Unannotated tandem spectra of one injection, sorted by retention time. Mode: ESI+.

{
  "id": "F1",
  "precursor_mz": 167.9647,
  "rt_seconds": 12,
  "peak_list": [[63.933, 59], [64.938, 145], [66.936, 53], [80.932, 112], [82.951, 97], [84.961, 1000], [88.956, 68], [98.942, 55], [105.964, 200], [107.961, 100], [121.960, 53], [126.938, 170], [128.935, 116], [136.935, 106], [138.930, 105]]
}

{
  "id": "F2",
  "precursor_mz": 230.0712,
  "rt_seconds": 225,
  "peak_list": [[77.042, 176], [98.977, 83], [100.991, 157], [105.035, 833], [106.038, 83], [145.018, 128], [147.985, 231], [149.062, 183], [160.992, 1000], [161.998, 45], [163.029, 66], [165.995, 80], [175.041, 53], [179.003, 795], [184.007, 71], [197.014, 509], [198.016, 60], [215.024, 225]]
}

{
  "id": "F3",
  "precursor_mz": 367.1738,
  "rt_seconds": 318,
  "peak_list": [[155.076, 41], [321.167, 109], [322.174, 33], [365.139, 130], [365.229, 31], [367.174, 1000]]
}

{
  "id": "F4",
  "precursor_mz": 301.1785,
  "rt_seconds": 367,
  "peak_list": [[120.105, 48], [179.004, 40], [226.218, 1000], [227.221, 130], [261.080, 45], [279.090, 136], [301.176, 101]]
}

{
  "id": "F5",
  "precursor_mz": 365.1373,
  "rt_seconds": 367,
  "peak_list": [[261.084, 46], [317.143, 671], [318.150, 138], [335.154, 1000], [336.155, 168], [337.154, 62], [353.164, 374], [354.168, 117], [365.134, 205]]
}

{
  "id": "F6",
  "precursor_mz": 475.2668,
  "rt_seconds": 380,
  "peak_list": [[369.143, 49], [387.157, 48], [405.165, 101], [475.268, 1000]]
}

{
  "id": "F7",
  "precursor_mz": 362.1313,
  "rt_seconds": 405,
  "peak_list": [[77.041, 21], [105.036, 1000], [106.039, 85], [160.993, 129], [163.078, 839], [164.081, 102], [179.005, 99], [197.015, 60], [215.026, 41], [243.102, 442], [244.102, 29]]
}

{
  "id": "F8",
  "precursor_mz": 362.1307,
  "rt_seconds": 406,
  "peak_list": [[77.040, 33], [105.036, 1000], [106.040, 93], [160.994, 92], [163.078, 636], [164.082, 134], [179.003, 93], [197.015, 78], [215.027, 26], [243.102, 347], [301.044, 21], [319.050, 30]]
}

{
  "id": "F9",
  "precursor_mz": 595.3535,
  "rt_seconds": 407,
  "peak_list": [[73.031, 23], [89.063, 51], [121.068, 32], [124.084, 23], [133.088, 72], [147.084, 21], [177.117, 27], [188.105, 23], [233.073, 23], [247.205, 38], [365.137, 66], [366.146, 25], [407.206, 22], [445.153, 22], [592.419, 20], [593.341, 98], [593.677, 90], [595.351, 1000]]
}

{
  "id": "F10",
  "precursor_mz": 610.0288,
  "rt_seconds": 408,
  "peak_list": [[89.062, 52], [133.088, 33], [144.079, 30], [166.094, 47], [188.104, 28], [247.208, 22], [333.218, 21], [365.136, 60], [371.168, 31], [451.239, 24], [566.006, 23], [608.029, 39], [608.355, 90], [610.024, 1000]]
}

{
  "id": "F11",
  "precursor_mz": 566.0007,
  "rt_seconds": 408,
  "peak_list": [[89.062, 68], [102.069, 48], [121.068, 47], [131.071, 29], [133.087, 56], [155.071, 29], [165.093, 26], [177.115, 61], [247.212, 28], [291.232, 28], [343.231, 27], [407.214, 54], [451.238, 53], [463.257, 32], [495.263, 33], [563.993, 204], [564.323, 82], [566.001, 1000]]
}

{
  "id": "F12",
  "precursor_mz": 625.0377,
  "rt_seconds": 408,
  "peak_list": [[393.975, 26], [455.992, 22], [475.997, 28], [477.994, 43], [540.009, 122], [558.022, 40], [622.033, 1000], [623.036, 181], [625.038, 21]]
}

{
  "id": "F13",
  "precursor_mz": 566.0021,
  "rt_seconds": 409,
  "peak_list": [[121.067, 41], [133.088, 52], [247.209, 21], [277.099, 24], [291.233, 39], [315.185, 21], [331.179, 26], [337.105, 24], [371.166, 23], [407.213, 24], [451.234, 20], [489.315, 27], [495.264, 22], [534.349, 20], [563.395, 24], [563.994, 134], [564.337, 135], [566.002, 1000]]
}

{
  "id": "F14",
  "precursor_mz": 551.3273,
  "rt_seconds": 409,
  "peak_list": [[89.063, 38], [133.088, 67], [144.080, 17], [147.082, 22], [177.114, 58], [189.045, 17], [207.059, 21], [210.121, 30], [233.071, 22], [363.180, 28], [407.209, 49], [419.227, 29], [451.236, 19], [473.345, 82], [549.322, 131], [549.653, 124], [551.325, 1000]]
}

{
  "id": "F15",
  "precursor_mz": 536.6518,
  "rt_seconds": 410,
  "peak_list": [[87.045, 22], [89.063, 33], [102.071, 39], [121.065, 35], [133.089, 47], [157.092, 24], [177.113, 47], [221.139, 26], [277.106, 23], [343.224, 27], [407.205, 45], [408.207, 22], [451.233, 29], [534.347, 113], [534.643, 163], [534.846, 77], [534.975, 110], [536.649, 1000]]
}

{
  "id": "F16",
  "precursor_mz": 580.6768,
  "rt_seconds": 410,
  "peak_list": [[102.070, 69], [133.088, 91], [217.126, 60], [247.208, 68], [536.652, 118], [541.965, 67], [578.358, 138], [578.658, 57], [578.864, 84], [579.007, 146], [580.676, 1000]]
}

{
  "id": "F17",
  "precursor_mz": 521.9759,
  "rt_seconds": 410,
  "peak_list": [[89.061, 79], [133.088, 65], [177.116, 23], [195.104, 23], [244.127, 23], [331.182, 36], [343.227, 30], [363.185, 30], [451.241, 45], [463.252, 27], [505.298, 25], [519.381, 62], [519.970, 188], [520.306, 141], [521.975, 1000]]
}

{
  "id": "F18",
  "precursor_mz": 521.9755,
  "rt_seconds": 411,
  "peak_list": [[89.063, 123], [135.084, 52], [163.115, 61], [287.150, 44], [309.167, 67], [394.208, 45], [407.213, 70], [451.233, 62], [485.273, 50], [495.265, 44], [518.379, 45], [519.383, 147], [519.972, 188], [520.303, 113], [521.974, 1000]]
}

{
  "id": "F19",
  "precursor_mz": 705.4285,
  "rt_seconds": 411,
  "peak_list": [[89.062, 12], [102.069, 7], [121.065, 6], [133.089, 16], [144.078, 11], [147.083, 5], [155.102, 9], [177.115, 17], [247.210, 22], [291.237, 10], [365.142, 10], [495.261, 7], [662.368, 6], [702.420, 14], [702.913, 9], [705.427, 1000]]
}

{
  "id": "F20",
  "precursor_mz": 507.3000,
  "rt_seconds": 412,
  "peak_list": [[133.089, 84], [315.194, 83], [505.295, 441], [507.297, 1000]]
}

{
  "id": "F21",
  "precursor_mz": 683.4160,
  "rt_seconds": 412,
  "peak_list": [[89.061, 14], [121.066, 6], [133.088, 25], [177.115, 13], [247.212, 10], [248.211, 6], [291.237, 10], [640.361, 12], [680.401, 11], [680.908, 16], [681.419, 10], [683.414, 1000]]
}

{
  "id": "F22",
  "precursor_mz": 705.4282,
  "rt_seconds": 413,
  "peak_list": [[89.062, 8], [121.067, 8], [133.088, 14], [144.079, 16], [177.116, 12], [184.075, 7], [247.207, 9], [365.137, 15], [395.286, 5], [407.213, 5], [451.236, 9], [495.259, 5], [661.893, 7], [672.404, 5], [702.411, 12], [702.922, 6], [703.414, 9], [705.427, 1000]]
}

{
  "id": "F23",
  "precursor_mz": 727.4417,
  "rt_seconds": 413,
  "peak_list": [[89.062, 12], [133.091, 17], [155.103, 13], [166.093, 16], [177.115, 21], [247.206, 15], [301.142, 11], [352.288, 16], [365.139, 15], [395.294, 13], [495.262, 10], [661.400, 17], [662.408, 21], [691.410, 11], [724.435, 12], [724.930, 10], [725.444, 19], [727.441, 1000]]
}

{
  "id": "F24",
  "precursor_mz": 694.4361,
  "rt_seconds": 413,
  "peak_list": [[89.061, 172], [133.088, 278], [166.092, 82], [177.113, 92], [221.146, 80], [301.147, 201], [337.111, 117], [352.283, 91], [407.211, 107], [661.347, 83], [661.402, 1000], [661.900, 790], [662.401, 238], [669.385, 202], [669.887, 230], [690.895, 111], [691.408, 243], [691.917, 97]]
}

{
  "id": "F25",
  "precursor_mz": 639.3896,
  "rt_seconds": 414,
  "peak_list": [[121.068, 10], [133.089, 13], [146.096, 10], [165.095, 7], [247.209, 9], [261.045, 15], [287.152, 7], [291.233, 10], [297.067, 13], [301.148, 10], [361.194, 9], [365.139, 92], [366.146, 8], [576.325, 7], [636.387, 16], [636.881, 17], [637.385, 13], [639.388, 1000]]
}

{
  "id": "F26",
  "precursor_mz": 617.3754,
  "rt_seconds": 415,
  "peak_list": [[133.089, 25], [289.945, 17], [290.931, 19], [331.957, 25], [337.109, 154], [338.115, 32], [341.270, 18], [351.962, 22], [391.980, 22], [393.975, 57], [413.979, 39], [415.974, 28], [455.997, 64], [476.000, 57], [477.994, 117], [540.011, 282], [558.023, 93], [617.373, 1000]]
}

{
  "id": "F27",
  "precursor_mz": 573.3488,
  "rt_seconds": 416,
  "peak_list": [[89.062, 20], [121.068, 14], [133.089, 27], [135.085, 11], [146.096, 8], [177.113, 17], [199.099, 10], [247.209, 15], [291.235, 11], [297.242, 49], [301.143, 36], [302.145, 8], [510.274, 19], [570.332, 12], [570.844, 20], [571.338, 16], [573.348, 1000]]
}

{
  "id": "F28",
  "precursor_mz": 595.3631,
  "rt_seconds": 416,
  "peak_list": [[121.067, 19], [177.118, 13], [291.234, 14], [301.145, 36], [317.218, 14], [318.222, 12], [319.226, 57], [320.229, 15], [363.184, 13], [592.346, 13], [592.851, 20], [595.361, 1000]]
}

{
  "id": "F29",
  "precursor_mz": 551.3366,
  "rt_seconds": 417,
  "peak_list": [[89.062, 25], [149.101, 12], [247.213, 11], [254.080, 11], [261.108, 14], [301.140, 23], [488.260, 17], [548.327, 24], [548.826, 14], [549.326, 12], [551.335, 1000]]
}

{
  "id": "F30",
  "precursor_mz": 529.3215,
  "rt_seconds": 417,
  "peak_list": [[135.119, 25], [233.084, 26], [397.202, 24], [425.180, 25], [526.315, 54], [526.805, 30], [527.333, 80], [529.322, 1000]]
}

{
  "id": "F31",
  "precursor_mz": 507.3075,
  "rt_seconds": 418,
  "peak_list": [[89.063, 52], [507.306, 1000]]
}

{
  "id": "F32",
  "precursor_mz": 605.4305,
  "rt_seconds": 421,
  "peak_list": [[353.198, 14], [603.399, 13], [605.429, 1000]]
}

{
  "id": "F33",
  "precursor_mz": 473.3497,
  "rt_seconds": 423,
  "peak_list": [[175.041, 12], [371.211, 13], [473.350, 1000]]
}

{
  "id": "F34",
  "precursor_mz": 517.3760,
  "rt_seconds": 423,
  "peak_list": [[385.185, 13], [431.157, 13], [454.180, 18], [472.182, 18], [515.382, 25], [517.376, 1000]]
}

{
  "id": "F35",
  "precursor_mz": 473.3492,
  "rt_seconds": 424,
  "peak_list": [[260.178, 30], [471.326, 19], [473.349, 1000]]
}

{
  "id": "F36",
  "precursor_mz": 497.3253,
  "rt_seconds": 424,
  "peak_list": [[379.165, 60], [433.203, 86], [451.206, 38], [494.818, 81], [497.325, 1000]]
}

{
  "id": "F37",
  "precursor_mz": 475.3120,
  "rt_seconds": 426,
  "peak_list": [[133.103, 27], [472.309, 28], [472.804, 39], [473.351, 509], [475.311, 1000]]
}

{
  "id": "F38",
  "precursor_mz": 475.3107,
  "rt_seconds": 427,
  "peak_list": [[411.135, 58], [449.165, 37], [472.302, 31], [472.800, 27], [473.350, 467], [475.309, 1000]]
}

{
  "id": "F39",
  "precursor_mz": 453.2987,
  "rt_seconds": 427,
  "peak_list": [[89.062, 52], [353.204, 41], [385.187, 55], [386.186, 44], [450.289, 89], [450.794, 50], [453.296, 1000]]
}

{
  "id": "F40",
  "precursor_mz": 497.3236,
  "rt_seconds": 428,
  "peak_list": [[73.031, 23], [89.062, 26], [133.089, 21], [163.074, 20], [385.179, 19], [397.179, 19], [494.320, 29], [494.820, 34], [497.322, 1000]]
}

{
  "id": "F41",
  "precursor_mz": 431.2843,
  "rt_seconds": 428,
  "peak_list": [[267.164, 139], [286.186, 102], [303.190, 356], [429.323, 1000], [431.283, 767]]
}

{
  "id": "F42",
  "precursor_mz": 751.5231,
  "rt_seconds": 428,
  "peak_list": [[285.243, 5], [325.236, 10], [751.524, 1000]]
}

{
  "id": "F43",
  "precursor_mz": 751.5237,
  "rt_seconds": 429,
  "peak_list": [[325.240, 10], [749.440, 6], [751.525, 1000]]
}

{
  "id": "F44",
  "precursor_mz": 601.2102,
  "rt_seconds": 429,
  "peak_list": [[163.080, 9], [171.044, 9], [211.209, 16], [231.066, 10], [233.081, 140], [234.084, 15], [261.112, 21], [285.180, 9], [285.245, 21], [303.185, 12], [322.236, 11], [325.235, 12], [381.100, 168], [382.101, 45], [409.138, 11], [479.175, 231], [480.176, 63], [601.210, 1000]]
}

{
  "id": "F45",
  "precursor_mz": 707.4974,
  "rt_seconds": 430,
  "peak_list": [[707.498, 1000]]
}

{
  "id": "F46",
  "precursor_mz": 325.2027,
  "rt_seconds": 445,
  "peak_list": [[107.051, 55], [269.142, 123], [323.249, 37], [325.202, 1000]]
}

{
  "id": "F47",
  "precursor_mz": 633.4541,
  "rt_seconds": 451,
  "peak_list": [[311.257, 24], [509.270, 22], [510.287, 19], [525.248, 19], [531.270, 76], [532.270, 36], [533.271, 33], [571.242, 20], [593.232, 41], [611.244, 33], [612.246, 45], [631.407, 32], [633.458, 1000]]
}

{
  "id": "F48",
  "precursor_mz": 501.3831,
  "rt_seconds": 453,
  "peak_list": [[263.051, 63], [319.115, 225], [320.117, 56], [375.177, 625], [376.181, 94], [431.240, 222], [432.248, 44], [487.296, 58], [499.378, 29], [501.382, 1000]]
}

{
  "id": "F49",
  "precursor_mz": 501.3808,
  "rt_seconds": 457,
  "peak_list": [[149.102, 34], [263.052, 50], [293.227, 28], [319.113, 210], [320.112, 40], [375.178, 492], [376.181, 90], [431.237, 171], [487.303, 65], [499.306, 27], [499.383, 43], [501.382, 1000]]
}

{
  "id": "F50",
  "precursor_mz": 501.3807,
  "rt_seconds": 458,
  "peak_list": [[263.053, 35], [273.181, 50], [319.116, 223], [375.176, 414], [376.180, 105], [431.236, 133], [432.246, 38], [487.303, 32], [498.283, 30], [498.355, 28], [499.371, 39], [501.382, 1000]]
}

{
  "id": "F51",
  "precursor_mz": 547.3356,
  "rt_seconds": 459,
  "peak_list": [[263.048, 21], [319.114, 79], [320.114, 20], [375.176, 319], [376.183, 64], [431.239, 95], [432.242, 30], [453.225, 47], [487.303, 40], [509.284, 1000], [510.286, 200], [545.352, 24], [545.407, 193]]
}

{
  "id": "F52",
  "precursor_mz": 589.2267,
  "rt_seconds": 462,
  "peak_list": [[177.126, 52], [207.106, 41], [509.284, 60], [525.248, 45], [531.164, 51], [531.265, 1000], [532.272, 351], [533.264, 70], [543.250, 82], [571.253, 47], [586.235, 53], [587.225, 137]]
}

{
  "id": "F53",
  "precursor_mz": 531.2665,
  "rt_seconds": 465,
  "peak_list": [[263.050, 28], [319.115, 66], [320.116, 26], [375.135, 13], [375.178, 136], [376.182, 55], [377.186, 19], [431.238, 42], [432.245, 30], [529.357, 21], [531.267, 1000]]
}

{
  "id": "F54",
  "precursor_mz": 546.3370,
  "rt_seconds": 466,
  "peak_list": [[319.115, 85], [320.117, 58], [375.178, 311], [376.182, 48], [431.236, 152], [432.247, 49], [487.301, 49], [509.286, 1000], [510.291, 70]]
}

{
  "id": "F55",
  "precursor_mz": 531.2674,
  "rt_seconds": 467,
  "peak_list": [[82.949, 24], [233.119, 32], [319.111, 68], [353.264, 27], [375.176, 197], [376.178, 53], [431.239, 43], [529.388, 49], [531.265, 1000]]
}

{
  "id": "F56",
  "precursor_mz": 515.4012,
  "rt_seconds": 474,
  "peak_list": [[95.088, 57], [112.031, 283], [121.035, 60], [131.004, 176], [149.015, 91], [223.053, 340], [231.146, 570], [240.150, 98], [295.199, 213], [313.208, 272], [313.280, 76], [331.220, 290], [350.261, 1000], [350.763, 444], [351.262, 97], [387.245, 369], [388.253, 73], [405.259, 115]]
}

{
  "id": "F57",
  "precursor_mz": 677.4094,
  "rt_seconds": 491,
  "peak_list": [[613.410, 34], [675.417, 36], [677.410, 1000]]
}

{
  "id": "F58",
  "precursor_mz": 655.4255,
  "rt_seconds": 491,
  "peak_list": [[149.062, 27], [203.109, 56], [259.173, 1000], [260.176, 215], [267.128, 225], [268.133, 25], [323.192, 181], [324.189, 30], [379.252, 27], [415.177, 44], [416.183, 26], [433.192, 38], [471.242, 46], [527.310, 32], [528.312, 33], [649.535, 24]]
}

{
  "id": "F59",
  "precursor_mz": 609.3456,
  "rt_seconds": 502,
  "peak_list": [[185.999, 34], [301.208, 34], [606.404, 199], [606.903, 159], [607.329, 163], [607.417, 85], [607.488, 39], [609.344, 1000]]
}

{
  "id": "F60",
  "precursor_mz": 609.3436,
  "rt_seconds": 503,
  "peak_list": [[381.263, 51], [433.350, 51], [606.397, 65], [607.333, 104], [609.346, 1000]]
}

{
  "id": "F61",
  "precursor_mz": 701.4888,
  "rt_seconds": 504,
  "peak_list": [[184.079, 21], [365.136, 18], [699.478, 30], [701.487, 1000]]
}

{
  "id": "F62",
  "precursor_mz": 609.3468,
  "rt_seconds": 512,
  "peak_list": [[607.326, 159], [607.407, 42], [609.347, 1000]]
}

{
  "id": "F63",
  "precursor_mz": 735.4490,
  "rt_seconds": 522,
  "peak_list": [[219.177, 13], [301.182, 12], [379.232, 6], [457.262, 12], [733.440, 17], [735.449, 1000]]
}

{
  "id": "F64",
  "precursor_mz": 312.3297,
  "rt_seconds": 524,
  "peak_list": [[88.081, 39], [149.062, 60], [256.268, 1000], [257.271, 198], [312.329, 938]]
}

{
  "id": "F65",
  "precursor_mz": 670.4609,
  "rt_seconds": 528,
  "peak_list": [[668.470, 58], [670.458, 1000]]
}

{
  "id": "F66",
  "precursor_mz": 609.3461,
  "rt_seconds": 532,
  "peak_list": [[607.331, 289], [609.345, 1000]]
}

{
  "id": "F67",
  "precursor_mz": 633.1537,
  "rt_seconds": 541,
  "peak_list": [[223.066, 10], [224.067, 14], [225.061, 16], [226.046, 14], [285.017, 16], [287.008, 10], [301.073, 10], [343.014, 10], [355.073, 15], [356.072, 21], [357.072, 31], [358.069, 9], [359.031, 14], [360.033, 11], [361.036, 10], [371.101, 10], [373.095, 11], [633.154, 1000]]
}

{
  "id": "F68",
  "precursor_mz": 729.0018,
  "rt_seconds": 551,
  "peak_list": [[337.106, 105], [729.004, 1000]]
}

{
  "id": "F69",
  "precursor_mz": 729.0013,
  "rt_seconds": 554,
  "peak_list": [[337.106, 296], [338.116, 58], [727.414, 55], [727.497, 133], [729.004, 1000]]
}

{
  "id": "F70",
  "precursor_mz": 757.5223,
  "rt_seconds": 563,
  "peak_list": [[82.947, 37], [184.077, 35], [184.891, 35], [757.521, 1000]]
}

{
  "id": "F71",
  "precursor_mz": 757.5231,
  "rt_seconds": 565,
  "peak_list": [[184.895, 35], [757.521, 1000]]
}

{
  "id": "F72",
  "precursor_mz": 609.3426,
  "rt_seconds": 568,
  "peak_list": [[606.410, 137], [607.327, 258], [609.341, 1000]]
}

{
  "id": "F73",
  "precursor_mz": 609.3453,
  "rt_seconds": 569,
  "peak_list": [[607.326, 217], [609.341, 1000]]
}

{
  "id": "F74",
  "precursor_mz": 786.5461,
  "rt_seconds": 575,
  "peak_list": [[284.821, 52], [337.105, 41], [786.542, 1000]]
}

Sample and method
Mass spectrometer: maXis
This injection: run type: blank; method: C18 RP-UHPLC, positive, Bruker maXis Impact
Dataset: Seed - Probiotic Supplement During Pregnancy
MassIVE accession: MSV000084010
